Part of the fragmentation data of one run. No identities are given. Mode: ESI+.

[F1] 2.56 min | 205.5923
TOP [>60%]: m/z 161.063,183.079
MID [5-25%]: m/z 139.051,145.017,148.056,163.028,174.073,181.037
LOW [<5%]: m/z 135.050,147.058,161.040

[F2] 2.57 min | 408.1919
TOP [>60%]: m/z 408.192
HIGH [25-60%]: m/z 349.183
MID [5-25%]: m/z 350.186

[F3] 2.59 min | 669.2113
TOP [>60%]: m/z 271.031,399.185
HIGH [25-60%]: m/z 156.011
MID [5-25%]: m/z 103.038,147.065,191.091,235.117,272.034,273.028,353.180,400.189

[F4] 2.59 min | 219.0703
TOP [>60%]: m/z 219.070
HIGH [25-60%]: m/z 190.067
MID [5-25%]: m/z 139.052,146.041,148.057,155.045,161.064,168.054,181.062
LOW [<5%]: m/z 117.039,126.043,133.022,133.035,135.051,145.016,159.047,177.056,196.069

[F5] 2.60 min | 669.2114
TOP [>60%]: m/z 271.032,399.186
HIGH [25-60%]: m/z 156.011
MID [5-25%]: m/z 103.038,147.065,191.091,235.117,272.034,273.027,353.181,400.190

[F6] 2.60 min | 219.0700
TOP [>60%]: m/z 219.071
HIGH [25-60%]: m/z 190.068
MID [5-25%]: m/z 139.052,146.041,155.045,161.064,168.054
LOW [<5%]: m/z 126.042,145.017,148.057,159.050,163.030,177.044,177.064,181.065,195.057,196.068

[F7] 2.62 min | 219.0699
TOP [>60%]: m/z 219.070
HIGH [25-60%]: m/z 190.067
MID [5-25%]: m/z 139.052,148.057,155.047,161.064,168.055,181.063
LOW [<5%]: m/z 117.037,126.043,146.041,159.052,177.057,191.075

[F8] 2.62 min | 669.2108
TOP [>60%]: m/z 271.032,399.185
HIGH [25-60%]: m/z 156.011
MID [5-25%]: m/z 103.038,272.033,273.028,353.183,400.189
LOW [<5%]: m/z 147.065,191.090

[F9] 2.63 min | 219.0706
TOP [>60%]: m/z 219.070
HIGH [25-60%]: m/z 190.067
MID [5-25%]: m/z 139.051,146.041,155.046,161.064,168.055
LOW [<5%]: m/z 103.037,126.044,132.042,133.017,133.033,135.048,145.020,147.045,148.057,152.057,159.032,159.045,177.063,181.062

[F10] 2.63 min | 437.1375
TOP [>60%]: m/z 437.137
MID [5-25%]: m/z 435.221
LOW [<5%]: m/z 86.056,159.030,163.029,189.043,195.054,197.059,205.036,207.052,221.069,225.056,233.065,247.087,251.081,252.077,265.095,277.094,291.115,295.099,335.101,335.140,351.033,379.126,380.128,393.150,405.171,435.156

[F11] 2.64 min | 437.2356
TOP [>60%]: m/z 437.236
LOW [<5%]: m/z 87.044,189.042,379.129,405.169,417.261,435.217

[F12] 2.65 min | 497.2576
TOP [>60%]: m/z 497.255
HIGH [25-60%]: m/z 479.245
MID [5-25%]: m/z 453.203,480.249,495.209
LOW [<5%]: m/z 124.086,158.115,159.092,189.043,190.118,191.081,256.053,274.040,278.123,292.041,293.129,295.822,333.045,337.047,366.143,368.033,400.031,406.054,437.202,441.253,452.932,481.263,494.297

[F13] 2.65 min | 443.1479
TOP [>60%]: m/z 443.152
HIGH [25-60%]: m/z 385.143,440.247,441.246
MID [5-25%]: m/z 88.953,89.057,103.040,116.962,126.092,131.073,133.085,147.069,166.085,181.010,191.089,213.086,242.116,261.130,268.100,340.197,382.147,384.185,386.144,393.220,395.187,398.989,411.227,441.162

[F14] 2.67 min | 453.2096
TOP [>60%]: m/z 453.210
HIGH [25-60%]: m/z 451.216
LOW [<5%]: m/z 227.103,319.136,363.167

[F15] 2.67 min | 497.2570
TOP [>60%]: m/z 497.255
HIGH [25-60%]: m/z 453.199,479.243
MID [5-25%]: m/z 207.053,251.080,277.094,480.249,495.235
LOW [<5%]: m/z 158.114,160.074,163.029,180.077,218.895,225.061,234.075,281.107,321.121,365.154,392.234,394.711,409.171,416.027,421.021,437.230,453.121,454.218,478.230,494.224

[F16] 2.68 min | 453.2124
TOP [>60%]: m/z 451.215
MID [5-25%]: m/z 393.209,453.211

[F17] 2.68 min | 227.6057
TOP [>60%]: m/z 205.091
HIGH [25-60%]: m/z 161.065,181.038,183.078,207.054
MID [5-25%]: m/z 139.053,145.016,163.028,167.125,174.074,181.224,189.045,190.047,196.085,205.759,225.065
LOW [<5%]: m/z 83.081,89.059,117.033,148.055,176.042,183.841,206.097,208.053,223.051,226.105

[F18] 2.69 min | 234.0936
TOP [>60%]: m/z 234.094
HIGH [25-60%]: m/z 161.063
MID [5-25%]: m/z 139.052,146.041,148.058,174.072,183.080,205.091,207.054
LOW [<5%]: m/z 126.046,134.035,141.048,145.017,147.054,152.066,155.039,177.039,179.001,181.059,189.043,190.071,195.051,196.086,202.046,203.074,215.044,221.072,225.065

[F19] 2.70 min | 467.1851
TOP [>60%]: m/z 465.194
MID [5-25%]: m/z 349.184,407.189,467.188
LOW [<5%]: m/z 408.192

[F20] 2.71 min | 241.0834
TOP [>60%]: m/z 241.083
MID [5-25%]: m/z 139.052,146.041,161.064,168.055,181.064,183.078,190.068,203.073,212.081,218.080
LOW [<5%]: m/z 114.971,115.007,126.045,148.056,151.028,152.056,155.048,159.051,163.027,177.062,189.043,195.053,207.056,213.080,221.068

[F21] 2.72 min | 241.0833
TOP [>60%]: m/z 241.083
MID [5-25%]: m/z 126.044,139.052,146.042,155.046,159.050,161.064,168.054,181.062,183.078,190.067,203.076,212.081
LOW [<5%]: m/z 103.040,115.007,120.026,133.018,135.051,145.018,148.058,151.031,152.057,177.060,195.055,207.054,218.082,221.069,233.071

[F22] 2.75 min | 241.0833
TOP [>60%]: m/z 241.083
MID [5-25%]: m/z 139.053,146.040,155.045,161.061,168.054,181.064,190.067,203.075,212.081
LOW [<5%]: m/z 103.033,126.045,133.016,133.032,142.026,148.056,151.031,152.060,159.043,170.056,177.052,179.107,183.079,204.073,207.050,218.082,221.064,233.067

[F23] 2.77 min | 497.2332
TOP [>60%]: m/z 497.235
MID [5-25%]: m/z 495.242
LOW [<5%]: m/z 205.012,206.022,217.117,249.117,255.121,272.118,303.106,306.033,334.141,363.162,371.219,407.180,439.120,452.140,477.128,479.244,487.257,494.234

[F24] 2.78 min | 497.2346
TOP [>60%]: m/z 495.241,497.236
MID [5-25%]: m/z 437.235

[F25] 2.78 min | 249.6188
TOP [>60%]: m/z 227.103
HIGH [25-60%]: m/z 161.065,183.078,207.053
MID [5-25%]: m/z 145.018,162.072,163.026,174.074,181.041,189.044,196.085,205.091,231.056,233.070
LOW [<5%]: m/z 163.111

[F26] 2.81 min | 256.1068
TOP [>60%]: m/z 256.108
HIGH [25-60%]: m/z 161.063,205.091
MID [5-25%]: m/z 139.052,168.048,177.045,183.079,203.082,207.055,227.105,233.070
LOW [<5%]: m/z 142.042,145.019,146.041,147.043,149.036,154.112,174.072,181.061,182.064,189.041,198.066,211.143,215.057,225.088,247.107,251.082,252.086

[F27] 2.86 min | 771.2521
TOP [>60%]: m/z 487.238
HIGH [25-60%]: m/z 103.039,156.011
MID [5-25%]: m/z 147.064,191.093,235.119,285.021,287.017,441.233,488.241,489.243
LOW [<5%]: m/z 133.085,147.100,279.143

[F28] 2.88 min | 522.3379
TOP [>60%]: m/z 503.306,520.333
HIGH [25-60%]: m/z 89.059,133.085
MID [5-25%]: m/z 177.112,221.138,504.310,505.311
LOW [<5%]: m/z 265.164,522.338

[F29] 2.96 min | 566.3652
TOP [>60%]: m/z 547.332,564.359
HIGH [25-60%]: m/z 89.059,133.086
MID [5-25%]: m/z 177.112,548.335,566.365
LOW [<5%]: m/z 221.138,549.336

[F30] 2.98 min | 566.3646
TOP [>60%]: m/z 547.332,564.358
HIGH [25-60%]: m/z 89.059,133.085
MID [5-25%]: m/z 177.112,548.335,566.364
LOW [<5%]: m/z 221.138,549.337

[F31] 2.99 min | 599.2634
TOP [>60%]: m/z 597.273
MID [5-25%]: m/z 481.263,539.267
LOW [<5%]: m/z 540.271

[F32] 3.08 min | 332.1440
TOP [>60%]: m/z 332.144
HIGH [25-60%]: m/z 330.142
LOW [<5%]: m/z 103.037,104.042,113.095,139.050,141.051,146.041,151.066,159.049,166.098,170.050,184.057,186.087,191.066,193.065,203.078,204.076,207.044,227.094,243.124,248.107,277.086,292.135,297.149,315.161,328.762,329.135

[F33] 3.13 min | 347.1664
TOP [>60%]: m/z 347.168
LOW [<5%]: m/z 87.043,89.059,103.041,115.006,138.088,142.043,151.067,157.081,161.044,177.048,177.109,204.049,207.055,211.133,217.110,218.085,245.140,249.100,308.143,309.935,329.196,344.660,345.155,345.659

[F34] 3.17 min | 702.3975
TOP [>60%]: m/z 702.397
LOW [<5%]: m/z 649.299,699.378

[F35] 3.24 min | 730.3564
TOP [>60%]: m/z 730.355
HIGH [25-60%]: m/z 671.346
MID [5-25%]: m/z 613.339,672.348
LOW [<5%]: m/z 614.344,673.353

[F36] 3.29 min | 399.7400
TOP [>60%]: m/z 398.185
MID [5-25%]: m/z 89.060,177.111
LOW [<5%]: m/z 103.038,133.085

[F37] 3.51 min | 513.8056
TOP [>60%]: m/z 89.058,133.084,177.113,210.117,505.294
HIGH [25-60%]: m/z 134.091,144.077,232.128,276.158,503.322,505.256,511.181,513.813
MID [5-25%]: m/z 87.043,103.038,122.065,131.066,163.027,166.085,221.139,251.079,277.097,298.171,320.182,372.148,379.126,505.799,512.185

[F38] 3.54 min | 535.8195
TOP [>60%]: m/z 89.059,133.085,177.113,535.818
HIGH [25-60%]: m/z 166.089,188.104,193.049,210.119,237.076,524.826,527.302,527.810
MID [5-25%]: m/z 144.077,149.023,189.043,218.106,221.137,251.080,254.141,265.164,276.154,308.189,516.818,519.247,525.335,528.303,532.784,533.844

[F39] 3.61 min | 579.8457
TOP [>60%]: m/z 89.059,133.084,571.332,579.842
HIGH [25-60%]: m/z 177.113,193.048,232.132,254.145,568.857,571.835
MID [5-25%]: m/z 90.065,134.084,144.078,166.090,175.096,221.138,255.144,276.158,353.220,563.267,564.279,569.360,572.325,577.373,577.822,577.873,578.250,578.288

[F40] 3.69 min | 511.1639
TOP [>60%]: m/z 293.068,511.160
HIGH [25-60%]: m/z 275.059,311.080
MID [5-25%]: m/z 89.059,175.042,193.052,211.065,276.063,294.074,312.081,509.220
LOW [<5%]: m/z 103.039,187.130,283.844,293.036,313.092,435.202

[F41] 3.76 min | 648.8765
TOP [>60%]: m/z 103.038,133.085
HIGH [25-60%]: m/z 87.045,89.061,147.063,177.110,191.089,217.108,239.122,279.149
MID [5-25%]: m/z 151.065,155.101,162.086,173.075,195.092,196.099,201.115,221.141,235.118,261.135,283.146,284.180,305.147,451.522,625.879,628.336,646.381,648.880

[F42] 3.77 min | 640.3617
TOP [>60%]: m/z 103.038
HIGH [25-60%]: m/z 89.058,133.087,147.065,637.342,638.355
MID [5-25%]: m/z 87.042,117.089,124.080,131.068,140.052,163.094,175.095,177.109,191.088,206.120,207.121,212.135,221.138,228.134,235.120,250.141,251.151,272.159,279.141,532.275,637.855,638.854

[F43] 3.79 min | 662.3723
TOP [>60%]: m/z 103.037
HIGH [25-60%]: m/z 89.060,133.084,147.065
MID [5-25%]: m/z 87.042,102.066,103.077,131.073,177.111,191.088,194.080,201.113,206.113,221.146,235.116,250.142,265.168,272.150,283.175,289.159,309.189,393.164,411.174,536.263,659.871,660.323,660.362,660.867

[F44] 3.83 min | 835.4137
TOP [>60%]: m/z 420.165,835.416
HIGH [25-60%]: m/z 302.132,320.155,545.249
MID [5-25%]: m/z 170.086,180.101,249.095,250.100,271.106,291.168,293.144,319.144,402.158,403.151,421.174,427.225,437.236,438.249,445.229,467.160,546.257,710.328,731.237,763.189,818.392,831.823,832.376

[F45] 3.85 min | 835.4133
TOP [>60%]: m/z 320.152,420.164,545.253,835.416
HIGH [25-60%]: m/z 546.250,710.328,711.324
MID [5-25%]: m/z 162.052,165.094,176.072,180.102,180.135,291.173,293.158,302.140,360.138,379.155,403.150,421.169,427.226,445.237,446.232,527.242,547.254,585.241,608.010,832.418,833.417

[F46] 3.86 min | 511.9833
TOP [>60%]: m/z 89.058,133.085
HIGH [25-60%]: m/z 102.067,177.110
MID [5-25%]: m/z 103.037,117.088,124.079,131.065,134.088,144.077,146.093,155.100,166.089,168.104,188.104,199.125,210.115,215.127,221.140,239.118,243.154,259.150,265.170,276.161,393.208,479.278,497.299,509.217

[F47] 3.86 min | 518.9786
TOP [>60%]: m/z 89.059,133.085
HIGH [25-60%]: m/z 80.054,155.098,166.093,177.112,199.125,221.136
MID [5-25%]: m/z 87.042,111.073,131.078,151.011,153.090,175.096,188.106,192.100,210.113,215.126,243.156,251.159,254.143,271.828,276.159,411.666,459.305,465.655,516.292,517.308

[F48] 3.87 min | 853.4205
TOP [>60%]: m/z 835.408
HIGH [25-60%]: m/z 320.148,420.165,545.251,836.419
MID [5-25%]: m/z 166.083,171.082,249.100,250.103,291.166,302.140,303.140,321.152,342.130,378.156,379.161,421.157,427.231,445.234,546.250,691.314,710.260,710.334,711.336,836.363,837.430,849.427,850.412

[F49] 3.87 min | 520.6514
TOP [>60%]: m/z 89.058,133.085,177.112
MID [5-25%]: m/z 80.054,102.068,103.040,124.080,131.072,142.092,146.095,155.101,168.060,168.108,175.087,188.105,191.770,195.094,199.126,210.118,219.124,221.137,233.790,243.151,265.162,267.901,276.145,389.266,517.943

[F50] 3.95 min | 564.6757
TOP [>60%]: m/z 89.059,133.086,177.111
HIGH [25-60%]: m/z 102.067,103.037,155.099,221.137,243.152
MID [5-25%]: m/z 80.054,87.042,117.091,124.081,146.092,151.067,155.045,164.105,168.110,173.078,175.098,188.101,190.117,191.091,199.126,254.147,265.161,559.636,561.296,561.969

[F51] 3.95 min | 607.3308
TOP [>60%]: m/z 607.325
MID [5-25%]: m/z 89.058,133.083,180.102,241.090,257.133,303.134,317.146
LOW [<5%]: m/z 87.040,115.074,146.093,155.111,177.109,186.093,209.107,246.008,285.127,303.176,318.185,354.219,357.232,359.179,385.178,397.235,400.218,592.658,600.331,605.289

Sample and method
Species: Homo sapiens
MS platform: maXis impact HD
Preparation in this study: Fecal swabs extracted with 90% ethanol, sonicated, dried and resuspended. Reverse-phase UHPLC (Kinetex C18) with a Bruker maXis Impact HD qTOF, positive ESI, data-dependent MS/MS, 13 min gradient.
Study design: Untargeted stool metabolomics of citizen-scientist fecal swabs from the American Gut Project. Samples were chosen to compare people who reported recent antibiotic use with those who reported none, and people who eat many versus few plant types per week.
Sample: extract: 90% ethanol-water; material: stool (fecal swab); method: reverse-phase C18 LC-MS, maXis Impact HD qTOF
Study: American Gut Phase 1 - Metabolomics
